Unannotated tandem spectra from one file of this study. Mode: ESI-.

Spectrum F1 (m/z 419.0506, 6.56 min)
| m/z | rel. int. |
|---|---|
| 357.0135 | 417 |
| 373.0451 | 999 |

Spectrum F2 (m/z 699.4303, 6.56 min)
| m/z | rel. int. |
|---|---|
| 202.0788 | 115 |
| 203.0815 | 15 |
| 341.2186 | 34 |
| 636.4344 | 113 |
| 699.4294 | 999 |

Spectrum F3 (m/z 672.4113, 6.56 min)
| m/z | rel. int. |
|---|---|
| 202.0788 | 108 |
| 255.2328 | 72 |
| 341.2187 | 266 |
| 511.3864 | 102 |
| 636.4342 | 792 |
| 672.4067 | 999 |

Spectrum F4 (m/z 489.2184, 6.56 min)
| m/z | rel. int. |
|---|---|
| 489.2184 | 999 |

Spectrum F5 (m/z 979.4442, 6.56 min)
| m/z | rel. int. |
|---|---|
| 979.4442 | 999 |

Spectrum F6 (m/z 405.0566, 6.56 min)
| m/z | rel. int. |
|---|---|
| 126.9052 | 855 |
| 361.0671 | 363 |
| 405.0579 | 999 |

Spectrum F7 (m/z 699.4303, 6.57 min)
| m/z | rel. int. |
|---|---|
| 202.0788 | 177 |
| 203.0825 | 29 |
| 341.2174 | 33 |
| 636.4349 | 122 |
| 699.4299 | 999 |

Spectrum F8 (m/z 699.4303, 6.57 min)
| m/z | rel. int. |
|---|---|
| 202.0788 | 38 |
| 355.2346 | 31 |
| 511.3859 | 24 |
| 636.4348 | 133 |
| 699.4301 | 999 |

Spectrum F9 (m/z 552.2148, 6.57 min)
| m/z | rel. int. |
|---|---|
| 551.2189 | 860 |
| 552.2147 | 999 |

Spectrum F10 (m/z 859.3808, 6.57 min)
| m/z | rel. int. |
|---|---|
| 175.0274 | 999 |
| 176.0352 | 483 |
| 202.0788 | 102 |
| 283.0486 | 113 |
| 285.0640 | 94 |
| 334.1086 | 208 |
| 351.1106 | 502 |
| 352.1177 | 153 |
| 420.1810 | 231 |
| 790.3105 | 215 |

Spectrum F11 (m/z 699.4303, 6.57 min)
| m/z | rel. int. |
|---|---|
| 88.0405 | 84 |
| 202.0788 | 999 |
| 203.0822 | 138 |
| 210.1609 | 44 |
| 228.1714 | 72 |
| 341.2188 | 159 |
| 511.3840 | 110 |
| 636.4333 | 626 |
| 637.4321 | 44 |
| 699.4255 | 131 |

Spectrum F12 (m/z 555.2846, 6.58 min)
| m/z | rel. int. |
|---|---|
| 555.2846 | 999 |

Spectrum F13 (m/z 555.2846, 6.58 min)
| m/z | rel. int. |
|---|---|
| 202.0788 | 61 |
| 555.2842 | 999 |

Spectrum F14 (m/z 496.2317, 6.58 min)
| m/z | rel. int. |
|---|---|
| 78.9591 | 108 |
| 152.9960 | 532 |
| 202.0788 | 93 |
| 433.2362 | 999 |

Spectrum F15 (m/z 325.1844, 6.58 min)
| m/z | rel. int. |
|---|---|
| 325.1844 | 999 |

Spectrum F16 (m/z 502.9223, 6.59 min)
| m/z | rel. int. |
|---|---|
| 502.9222 | 999 |

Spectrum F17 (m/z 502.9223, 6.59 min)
| m/z | rel. int. |
|---|---|
| 126.9050 | 999 |
| 202.0788 | 96 |
| 458.9320 | 503 |
| 502.9217 | 724 |

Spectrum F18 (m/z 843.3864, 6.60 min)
| m/z | rel. int. |
|---|---|
| 148.0402 | 84 |
| 175.0272 | 644 |
| 176.0349 | 308 |
| 190.0505 | 78 |
| 334.1080 | 300 |
| 351.1103 | 999 |
| 352.1162 | 108 |
| 420.1806 | 183 |
| 527.1455 | 172 |
| 596.2155 | 922 |

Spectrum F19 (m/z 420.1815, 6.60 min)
| m/z | rel. int. |
|---|---|
| 351.1119 | 130 |
| 420.1819 | 999 |

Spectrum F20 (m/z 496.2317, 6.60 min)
| m/z | rel. int. |
|---|---|
| 433.2360 | 999 |
| 434.2394 | 214 |
| 435.2415 | 32 |
| 496.2318 | 121 |

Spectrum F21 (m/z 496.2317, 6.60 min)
| m/z | rel. int. |
|---|---|
| 78.9591 | 392 |
| 152.9960 | 999 |
| 202.0788 | 117 |
| 433.2362 | 415 |

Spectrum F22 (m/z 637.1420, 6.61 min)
| m/z | rel. int. |
|---|---|
| 202.0788 | 184 |
| 341.2186 | 999 |
| 491.1045 | 236 |
| 511.3860 | 222 |
| 637.1437 | 821 |

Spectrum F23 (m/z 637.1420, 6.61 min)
| m/z | rel. int. |
|---|---|
| 202.0788 | 207 |
| 491.1048 | 308 |
| 637.1424 | 999 |

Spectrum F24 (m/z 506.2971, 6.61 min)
| m/z | rel. int. |
|---|---|
| 61.9884 | 999 |
| 202.0788 | 22 |
| 281.2489 | 29 |

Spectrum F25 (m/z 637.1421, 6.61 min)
| m/z | rel. int. |
|---|---|
| 491.1051 | 252 |
| 637.1431 | 999 |

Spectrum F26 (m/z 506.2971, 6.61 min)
| m/z | rel. int. |
|---|---|
| 61.9885 | 999 |
| 202.0788 | 49 |

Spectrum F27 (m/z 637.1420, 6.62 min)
| m/z | rel. int. |
|---|---|
| 637.1421 | 999 |

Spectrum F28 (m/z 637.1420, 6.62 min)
| m/z | rel. int. |
|---|---|
| 491.1050 | 269 |
| 637.1425 | 999 |

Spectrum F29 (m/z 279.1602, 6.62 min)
| m/z | rel. int. |
|---|---|
| 279.1602 | 999 |

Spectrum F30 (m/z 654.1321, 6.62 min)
| m/z | rel. int. |
|---|---|
| 654.1321 | 999 |

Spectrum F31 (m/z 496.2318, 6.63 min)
| m/z | rel. int. |
|---|---|
| 78.9590 | 119 |
| 152.9959 | 484 |
| 202.0788 | 112 |
| 433.2358 | 999 |

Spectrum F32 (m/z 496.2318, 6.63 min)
| m/z | rel. int. |
|---|---|
| 78.9591 | 106 |
| 152.9960 | 540 |
| 433.2361 | 999 |

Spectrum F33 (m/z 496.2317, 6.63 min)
| m/z | rel. int. |
|---|---|
| 78.9591 | 113 |
| 152.9960 | 504 |
| 202.0788 | 74 |
| 433.2361 | 999 |

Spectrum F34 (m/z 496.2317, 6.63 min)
| m/z | rel. int. |
|---|---|
| 152.9958 | 499 |
| 433.2358 | 999 |

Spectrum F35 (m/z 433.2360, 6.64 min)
| m/z | rel. int. |
|---|---|
| 433.2360 | 999 |

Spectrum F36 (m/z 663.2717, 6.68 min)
| m/z | rel. int. |
|---|---|
| 663.2717 | 999 |

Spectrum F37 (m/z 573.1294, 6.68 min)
| m/z | rel. int. |
|---|---|
| 573.1294 | 999 |

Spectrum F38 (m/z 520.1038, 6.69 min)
| m/z | rel. int. |
|---|---|
| 57.7900 | 49 |
| 202.0788 | 59 |
| 520.1036 | 999 |

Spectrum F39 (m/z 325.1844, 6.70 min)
| m/z | rel. int. |
|---|---|
| 202.0788 | 38 |
| 325.1845 | 999 |

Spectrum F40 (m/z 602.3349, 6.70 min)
| m/z | rel. int. |
|---|---|
| 602.3349 | 999 |

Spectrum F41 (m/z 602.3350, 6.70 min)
| m/z | rel. int. |
|---|---|
| 602.3350 | 999 |

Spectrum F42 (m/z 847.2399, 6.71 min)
| m/z | rel. int. |
|---|---|
| 847.2401 | 999 |

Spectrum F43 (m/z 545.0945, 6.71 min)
| m/z | rel. int. |
|---|---|
| 126.9051 | 554 |
| 202.0788 | 42 |
| 349.1195 | 23 |
| 449.0127 | 42 |
| 476.0242 | 80 |
| 545.0946 | 999 |

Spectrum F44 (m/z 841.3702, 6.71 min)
| m/z | rel. int. |
|---|---|
| 175.0277 | 999 |
| 176.0354 | 766 |
| 351.1111 | 156 |
| 353.1268 | 684 |
| 422.1976 | 202 |
| 703.2298 | 154 |
| 772.3010 | 116 |

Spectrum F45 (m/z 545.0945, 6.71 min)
| m/z | rel. int. |
|---|---|
| 545.0945 | 999 |

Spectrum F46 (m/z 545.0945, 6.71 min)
| m/z | rel. int. |
|---|---|
| 126.9053 | 538 |
| 173.0358 | 12 |
| 322.1089 | 13 |
| 349.1197 | 19 |
| 449.0132 | 37 |
| 476.0245 | 81 |
| 545.0958 | 999 |

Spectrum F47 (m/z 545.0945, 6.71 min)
| m/z | rel. int. |
|---|---|
| 126.9051 | 519 |
| 545.0945 | 999 |

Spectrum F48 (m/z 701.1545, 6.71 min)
| m/z | rel. int. |
|---|---|
| 701.1544 | 999 |

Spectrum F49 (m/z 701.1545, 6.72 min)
| m/z | rel. int. |
|---|---|
| 535.1108 | 247 |
| 555.1171 | 217 |
| 701.1541 | 999 |

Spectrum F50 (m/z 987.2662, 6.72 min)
| m/z | rel. int. |
|---|---|
| 987.2662 | 999 |

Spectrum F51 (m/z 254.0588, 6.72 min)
| m/z | rel. int. |
|---|---|
| 202.0788 | 10 |
| 226.0634 | 12 |
| 254.0587 | 999 |

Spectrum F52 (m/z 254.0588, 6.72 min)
| m/z | rel. int. |
|---|---|
| 202.0788 | 10 |
| 226.0636 | 12 |
| 254.0587 | 999 |

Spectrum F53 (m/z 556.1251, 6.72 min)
| m/z | rel. int. |
|---|---|
| 61.9884 | 169 |
| 202.0788 | 210 |
| 254.0585 | 999 |
| 493.1292 | 666 |

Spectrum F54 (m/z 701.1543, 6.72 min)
| m/z | rel. int. |
|---|---|
| 535.1112 | 258 |
| 701.1544 | 999 |

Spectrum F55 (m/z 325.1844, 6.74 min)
| m/z | rel. int. |
|---|---|
| 202.0788 | 44 |
| 325.1846 | 999 |

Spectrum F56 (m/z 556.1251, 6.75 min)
| m/z | rel. int. |
|---|---|
| 61.9884 | 307 |
| 254.0585 | 999 |
| 493.1293 | 620 |

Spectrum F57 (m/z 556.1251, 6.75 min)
| m/z | rel. int. |
|---|---|
| 61.9884 | 226 |
| 202.0788 | 217 |
| 254.0584 | 999 |
| 493.1290 | 615 |

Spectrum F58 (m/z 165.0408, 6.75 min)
| m/z | rel. int. |
|---|---|
| 149.0096 | 885 |
| 165.0408 | 999 |

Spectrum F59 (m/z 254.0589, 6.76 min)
| m/z | rel. int. |
|---|---|
| 202.0788 | 12 |
| 226.0635 | 12 |
| 254.0587 | 999 |

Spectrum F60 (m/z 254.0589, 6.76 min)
| m/z | rel. int. |
|---|---|
| 202.0788 | 10 |
| 226.0632 | 11 |
| 254.0583 | 999 |
